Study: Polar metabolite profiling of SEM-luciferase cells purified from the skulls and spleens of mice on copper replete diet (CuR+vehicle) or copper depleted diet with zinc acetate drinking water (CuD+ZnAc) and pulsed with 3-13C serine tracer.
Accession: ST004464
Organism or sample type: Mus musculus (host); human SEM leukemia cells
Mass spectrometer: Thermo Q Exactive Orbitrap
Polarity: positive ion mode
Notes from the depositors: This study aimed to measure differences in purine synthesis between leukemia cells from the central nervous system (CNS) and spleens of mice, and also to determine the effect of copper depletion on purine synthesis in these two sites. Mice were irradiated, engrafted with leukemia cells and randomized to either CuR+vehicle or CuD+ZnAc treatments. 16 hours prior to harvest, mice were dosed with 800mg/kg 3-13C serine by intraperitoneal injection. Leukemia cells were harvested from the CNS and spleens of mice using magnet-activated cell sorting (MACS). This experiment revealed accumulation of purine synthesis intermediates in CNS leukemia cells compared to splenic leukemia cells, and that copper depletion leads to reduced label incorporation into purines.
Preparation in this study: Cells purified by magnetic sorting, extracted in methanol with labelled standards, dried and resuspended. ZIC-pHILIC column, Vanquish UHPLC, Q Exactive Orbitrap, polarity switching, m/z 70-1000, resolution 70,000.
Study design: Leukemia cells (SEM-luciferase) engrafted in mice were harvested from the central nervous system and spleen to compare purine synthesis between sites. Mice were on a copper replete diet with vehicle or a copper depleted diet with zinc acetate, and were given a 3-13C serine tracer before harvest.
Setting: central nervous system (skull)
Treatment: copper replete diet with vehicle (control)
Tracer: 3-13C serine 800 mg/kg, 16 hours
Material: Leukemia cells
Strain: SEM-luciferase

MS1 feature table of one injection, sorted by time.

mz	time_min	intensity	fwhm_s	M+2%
380.318	10.24	1.3e5	21	-
172.036	10.24	1.2e5	33	-
691.036	10.26	4.2e5	16	-
393.083	10.26	3.4e5	16	-
449.993	10.26	3.3e5	24	-
159.156	10.26	2.8e5	137	-
135.101	10.26	1.8e5	123	-
595.247	10.26	1.6e5	11	-
150.112	10.26	1.6e5	74	-
106.086	10.26	1.6e5	48	-
237.011	10.26	1.5e5	14	-
146.117	10.26	1.5e5	39	-
102.091	10.26	1.4e5	23	-
184.095	10.26	1.3e5	9	-
163.132	10.26	1.3e5	113	-
732.519	10.26	1.2e5	21	-
150.127	10.26	1.2e5	17	-
670.970	10.28	6.1e5	17	-
790.010	10.28	5.7e5	14	-
138.068	10.28	4.5e5	20	-
205.080	10.28	3.6e5	16	-
810.568	10.28	3.4e5	48	-
730.034	10.28	2.6e5	23	-
72.113	10.28	2.6e5	15	-
605.944	10.28	2.0e5	14	-
72.111	10.28	1.9e5	17	-
310.980	10.28	1.8e5	23	-
614.449	10.28	1.6e5	95	-
292.104	10.28	1.5e5	10	-
424.341	10.28	1.4e5	9	-
368.297	10.28	1.4e5	32	-
784.552	10.28	1.3e5	14	-
507.938	10.30	9.5e5	14	-
410.003	10.30	2.7e5	17	-
658.868	10.30	2.5e5	17	-
247.160	10.30	1.8e5	58	-
762.559	10.30	1.6e5	10	-
131.085	10.30	1.5e5	122	-
232.077	10.30	1.3e5	17	-
220.115	10.30	1.2e5	12	-
570.964	10.32	6.5e5	17	-
273.029	10.32	5.4e5	15	-
545.925	10.32	4.7e5	16	-
563.888	10.32	3.5e5	15	-
567.935	10.32	2.9e5	21	-
120.080	10.32	1.6e5	43	-
605.912	10.32	1.5e5	14	-
256.169	10.32	1.5e5	105	-
855.036	10.32	1.2e5	8	-
524.996	10.34	1.1e6	16	-
601.917	10.34	9.4e5	15	-
935.005	10.34	4.6e5	15	-
627.914	10.34	3.0e5	15	-
126.999	10.34	2.1e5	16	-
366.281	10.34	1.3e5	9	-
174.075	10.34	1.3e5	15	-
129.065	10.34	1.2e5	23	-
192.137	10.34	1.1e5	13	-
560.891	10.36	8.6e5	15	-
303.036	10.36	5.7e5	35	-
586.942	10.36	5.4e5	12	-
139.017	10.36	3.4e5	18	-
588.975	10.36	3.1e5	15	-
564.888	10.36	2.8e5	14	-
180.044	10.36	2.3e5	21	-
553.025	10.36	2.3e5	15	-
210.059	10.36	2.3e5	15	-
703.541	10.36	1.8e5	8	-
426.346	10.36	1.7e5	226	-
533.965	10.36	1.6e5	15	-
551.933	10.36	1.5e5	17	-
531.937	10.36	1.5e5	15	-
554.045	10.36	1.5e5	13	-
140.034	10.36	1.4e5	62	-
256.221	10.36	1.4e5	11	-
643.892	10.36	1.4e5	8	-
86.096	10.36	1.3e5	17	-
267.076	10.36	1.2e5	14	-
247.088	10.38	6.5e5	26	-
136.058	10.38	6.0e5	15	-
184.065	10.38	5.3e5	24	-
137.058	10.38	2.4e5	59	-
160.042	10.38	1.9e5	40	-
577.380	10.38	1.7e5	61	-
737.961	10.38	1.5e5	6	-
507.919	10.39	3.8e5	17	-
346.108	10.39	2.4e5	18	-
190.107	10.39	1.8e5	181	-
87.091	10.39	1.8e5	85	-
413.370	10.39	1.6e5	29	-
260.069	10.39	1.1e5	10	-
794.028	10.41	1.8e5	10	-
151.096	10.41	1.6e5	80	-
418.999	10.41	1.5e5	14	-
621.406	10.41	1.4e5	7	-
188.127	10.41	1.2e5	13	-
437.067	10.43	2.5e5	38	-
248.091	10.43	1.9e5	15	-
155.106	10.43	1.8e5	69	-
252.987	10.43	1.6e5	16	-
156.149	10.43	1.4e5	127	-
473.235	10.43	1.2e5	81	-
186.015	10.45	2.5e5	13	-
119.035	10.45	1.5e5	18	-
279.061	10.45	1.4e5	23	-
296.086	10.45	1.3e5	9	-
242.061	10.45	1.3e5	12	-
199.143	10.45	1.2e5	52	-
191.163	10.45	1.2e5	46	-
226.052	10.45	1.1e5	10	-
911.977	10.47	1.5e6	13	14
708.048	10.47	1.4e6	13	-
213.096	10.47	4.4e5	51	-
363.075	10.47	3.1e5	54	-
723.479	10.47	1.9e5	35	-
533.354	10.47	1.5e5	22	-
210.110	10.47	1.3e5	43	-
420.017	10.47	1.3e5	7	-
665.005	10.47	1.2e5	15	-
208.168	10.47	1.2e5	30	-
567.028	10.49	1.3e6	13	-
191.065	10.49	7.0e5	15	-
281.130	10.49	2.7e5	26	-
224.088	10.49	1.1e5	7	-
97.028	10.51	1.1e6	18	-
164.127	10.51	9.1e5	68	-
97.026	10.51	5.2e5	20	-
307.021	10.51	3.2e5	17	-
274.964	10.51	3.0e5	16	-
832.008	10.51	1.8e5	16	-
448.947	10.51	1.8e5	23	-
502.956	10.51	1.5e5	6	-
203.061	10.51	1.4e5	33	-
419.013	10.53	8.6e5	14	-
113.034	10.53	1.9e5	18	-
184.084	10.53	1.9e5	17	-
441.085	10.53	1.4e5	5	-
261.053	10.53	1.4e5	21	-
70.065	10.53	1.3e5	12	-
808.980	10.55	9.3e5	13	-
871.032	10.55	6.0e5	13	-
292.972	10.55	3.5e5	17	-
930.093	10.55	3.4e5	10	-
826.007	10.55	3.4e5	13	-
734.028	10.55	3.3e5	16	-
442.939	10.55	2.0e5	16	-
411.355	10.55	1.9e5	48	-
156.065	10.55	1.9e5	70	-
296.018	10.55	1.5e5	10	-
133.079	10.55	1.4e5	24	-
196.060	10.55	1.3e5	37	-
214.069	10.55	1.2e5	7	-
650.434	10.55	1.2e5	25	-
227.063	10.57	2.1e5	17	-
184.064	10.59	3.9e5	31	-
382.059	10.59	3.5e5	22	-
325.029	10.59	2.2e5	21	-
347.151	10.59	2.1e5	17	-
421.983	10.59	1.6e5	12	-
588.041	10.59	1.5e5	8	-
401.999	10.59	1.3e5	14	-
419.091	10.59	1.3e5	14	-
429.363	10.59	1.2e5	14	-
248.071	10.59	1.1e5	20	-
505.054	10.61	1.0e6	15	-
768.035	10.61	9.3e5	10	-
391.024	10.61	6.8e5	15	-
727.090	10.61	3.9e5	9	-
426.068	10.61	3.8e5	13	-
178.950	10.61	3.7e5	14	-
431.359	10.61	3.3e5	113	-
438.195	10.61	2.1e5	114	-
219.974	10.61	2.1e5	17	-
98.060	10.61	1.6e5	28	-
350.092	10.61	1.3e5	6	-
213.158	10.61	1.3e5	9	-
442.016	10.61	1.1e5	6	-
547.097	10.61	1.1e5	7	-
421.313	10.61	1.1e5	9	-
195.976	10.62	5.1e5	15	-
567.976	10.62	2.2e5	16	-
159.148	10.62	1.6e5	75	-
468.360	10.62	1.4e5	42	-
274.006	10.62	1.2e5	13	-
844.407	10.62	1.2e5	22	-
731.239	10.62	1.1e5	9	-
538.049	10.64	4.6e5	12	-
243.020	10.64	4.1e5	14	-
870.279	10.64	3.8e5	18	-
746.061	10.64	1.9e5	27	-
708.222	10.64	1.7e5	21	-
196.096	10.64	1.4e5	22	-
175.147	10.64	1.4e5	57	-
364.079	10.64	1.1e5	9	-
581.018	10.66	1.5e5	7	-
146.117	10.66	1.2e5	42	-
159.039	10.68	4.1e5	13	-
887.307	10.68	3.3e5	16	-
316.029	10.68	2.8e5	14	-
242.170	10.68	1.2e5	31	-
205.116	10.70	1.0e6	13	-
176.037	10.70	3.4e5	15	-
88.039	10.70	2.0e5	13	-
199.032	10.72	6.6e5	10	-
261.029	10.72	6.6e5	15	-
412.367	10.72	5.2e5	249	-
105.104	10.72	1.6e5	42	-
120.080	10.72	1.3e5	111	-
260.045	10.72	1.2e5	9	-
150.058	10.76	1.2e5	29	-
260.189	10.78	1.5e5	23	-
506.224	10.78	1.1e5	54	-
386.073	10.80	2.3e5	16	-
345.022	10.80	2.2e5	21	-
444.283	10.80	1.9e5	218	-
233.145	10.80	1.8e5	15	-
319.100	10.80	1.6e5	12	-
472.100	10.80	1.4e5	33	-
110.034	10.80	1.4e5	8	-
252.987	10.80	1.3e5	14	-
533.354	10.80	1.3e5	47	-
328.096	10.80	1.2e5	22	-
130.086	10.80	1.1e5	17	-
472.310	10.80	1.1e5	8	-
362.102	10.82	4.6e5	16	-
377.147	10.82	3.2e5	165	-
220.000	10.82	1.2e5	43	-
457.294	10.82	1.1e5	24	-
360.097	10.84	5.7e5	16	-
397.075	10.84	3.1e5	12	-
319.147	10.84	2.7e5	15	-
484.100	10.84	1.5e5	36	-
512.164	10.84	1.3e5	14	-
109.101	10.84	1.2e5	62	-
305.016	10.84	1.2e5	27	-
429.363	10.84	1.1e5	21	-
424.341	10.84	1.1e5	20	-
196.096	10.84	1.1e5	40	-
294.106	10.84	1.1e5	8	-
174.075	10.84	1.1e5	14	-
150.127	10.86	1.1e5	43	-
243.067	10.88	6.4e5	18	-
431.077	10.88	4.5e5	15	-
449.051	10.88	1.8e5	13	-
142.947	10.88	1.4e5	43	-
216.193	10.88	1.1e5	45	-
744.049	10.89	1.0e6	13	-
286.239	10.89	4.8e5	295	-
307.054	10.89	2.8e5	16	-
988.091	10.89	2.5e5	19	-
988.290	10.89	2.5e5	19	-
320.095	10.89	2.3e5	14	-
172.060	10.89	1.3e5	13	-
709.482	10.89	1.1e5	22	-
118.090	10.89	1.1e5	28	-
618.040	10.91	1.2e6	32	-
617.789	10.91	7.5e5	39	-
315.068	10.91	5.8e5	35	-
823.731	10.91	3.2e5	35	-
987.889	10.91	2.4e5	8	-
988.491	10.91	1.7e5	31	-
162.008	10.91	1.3e5	16	-
437.067	10.91	1.2e5	6	-
112.050	10.93	6.6e5	6	-
618.665	10.93	2.3e5	9	-
948.686	10.93	2.1e5	13	-
413.371	10.93	1.5e5	140	-
289.045	10.93	1.1e5	16	-
118.081	10.93	1.1e5	8	-
706.049	10.95	1.1e6	28	-
618.165	10.95	1.1e6	32	-
706.193	10.95	1.1e6	27	-
333.044	10.95	2.7e5	14	-
269.203	10.95	1.1e5	34	-
988.691	10.97	1.7e5	16	-
425.984	10.99	1.4e6	16	-
617.914	10.99	1.1e6	34	-
705.906	10.99	8.5e5	31	-
484.247	10.99	6.9e5	16	-
350.139	10.99	5.3e5	15	-
327.066	10.99	4.9e5	14	-
186.999	10.99	4.4e5	19	-
823.564	10.99	3.0e5	16	-
566.992	10.99	1.4e5	14	-
342.087	10.99	1.4e5	22	-
343.037	10.99	1.1e5	9	-
290.136	11.01	6.3e5	15	-
262.132	11.01	5.4e5	15	-
545.011	11.01	4.5e5	17	-
263.080	11.01	3.5e5	13	-
705.763	11.01	2.8e5	27	-
706.622	11.01	2.7e5	27	-
363.134	11.01	2.5e5	14	-
140.994	11.01	2.1e5	14	-
948.435	11.01	2.0e5	12	-
447.963	11.01	1.5e5	16	-
807.012	11.01	1.4e5	9	-
441.956	11.01	1.2e5	12	-
112.050	11.03	8.5e5	12	-
766.899	11.03	2.6e5	14	-
706.479	11.05	5.1e5	27	-
766.512	11.05	1.7e5	16	-
708.191	11.05	1.3e5	9	-
823.397	11.07	2.2e5	29	-
706.336	11.09	7.6e5	24	-
284.043	11.09	7.2e5	19	-
382.010	11.09	3.5e5	19	-
462.168	11.09	1.6e5	12	-
830.393	11.09	1.3e5	24	-
185.989	11.09	1.2e5	39	-
266.034	11.09	1.1e5	8	-
156.080	11.09	1.1e5	22	-
170.080	11.09	1.1e5	27	-
619.914	11.11	1.7e5	32	-
617.663	11.13	4.0e5	20	-
249.066	11.14	4.8e5	10	-
192.049	11.14	3.4e5	13	-
261.029	11.14	3.1e5	15	-
306.081	11.14	2.2e5	13	-
766.976	11.14	1.8e5	15	-
290.088	11.14	1.2e5	9	-
292.104	11.14	1.1e5	10	-
467.968	11.16	5.0e5	14	-
302.232	11.16	3.3e5	298	-
823.564	11.16	2.5e5	13	-
309.029	11.16	2.2e5	60	-
645.097	11.18	2.6e5	15	-
706.765	11.18	2.0e5	25	-
619.789	11.18	2.0e5	25	-
987.889	11.18	1.6e5	24	-
313.052	11.20	1.5e5	8	-
291.073	11.22	3.5e5	13	-
344.092	11.24	3.0e5	15	-
711.974	11.24	2.5e5	22	-
620.039	11.24	2.4e5	15	-
618.541	11.24	2.1e5	47	-
336.126	11.26	1.2e5	10	-
768.048	11.28	3.3e5	13	-
130.086	11.28	1.5e5	29	-
708.621	11.28	1.4e5	10	-
419.059	11.28	1.2e5	53	-
766.589	11.30	4.8e5	5	-
830.643	11.30	2.0e5	29	-
712.119	11.30	2.0e5	18	-
156.990	11.30	1.8e5	14	-
708.334	11.30	1.7e5	30	-
708.453	11.30	1.3e5	9	-
324.203	11.32	1.3e5	76	-
708.190	11.34	1.4e5	10	-
871.282	11.34	1.2e5	14	-
221.146	11.36	5.6e5	14	-
117.113	11.36	3.1e5	15	-
830.477	11.36	2.8e5	24	-
207.107	11.36	2.1e5	14	-
196.060	11.36	1.3e5	14	-
620.290	11.36	1.1e5	9	-
993.082	11.40	2.7e5	18	-
203.157	11.40	2.1e5	15	-
749.074	11.40	1.3e5	9	-
358.081	11.40	1.2e5	10	-
70.065	11.40	1.2e5	34	-
204.145	11.42	5.3e5	20	-
320.095	11.42	3.4e5	10	-
429.362	11.42	1.1e5	22	-
264.046	11.43	3.3e5	21	-
158.128	11.43	2.2e5	24	-
905.887	11.43	1.9e5	7	-
620.164	11.43	1.6e5	38	-
289.239	11.43	1.2e5	64	-
188.175	11.43	1.2e5	54	-
184.065	11.45	2.1e5	44	-
366.048	11.45	1.6e5	16	-
635.107	11.47	5.0e5	14	-
994.084	11.47	3.5e5	50	-
203.139	11.47	2.4e5	16	-
711.046	11.47	2.4e5	25	-
409.054	11.47	1.1e5	10	-
307.071	11.49	1.4e6	12	-
616.128	11.49	9.1e5	13	-
428.058	11.49	7.2e5	21	-
993.683	11.49	7.0e5	39	-
277.093	11.49	6.9e5	12	-
830.560	11.49	5.2e5	5	-
621.786	11.49	4.8e5	28	-
410.051	11.49	3.2e5	23	-
119.085	11.49	1.9e5	44	-
232.077	11.49	1.8e5	17	-
106.086	11.49	1.1e5	19	-
621.159	11.51	1.1e6	20	-
709.614	11.51	9.5e5	29	-
498.972	11.51	9.1e5	16	-
829.060	11.51	2.3e5	12	-
427.061	11.51	1.9e5	20	-
230.061	11.51	1.7e5	9	-
259.085	11.51	1.7e5	13	-
830.390	11.51	1.6e5	15	-
449.311	11.51	1.5e5	121	-
484.086	11.51	1.1e5	9	-
625.960	11.53	7.2e5	15	-
621.034	11.53	5.4e5	23	-
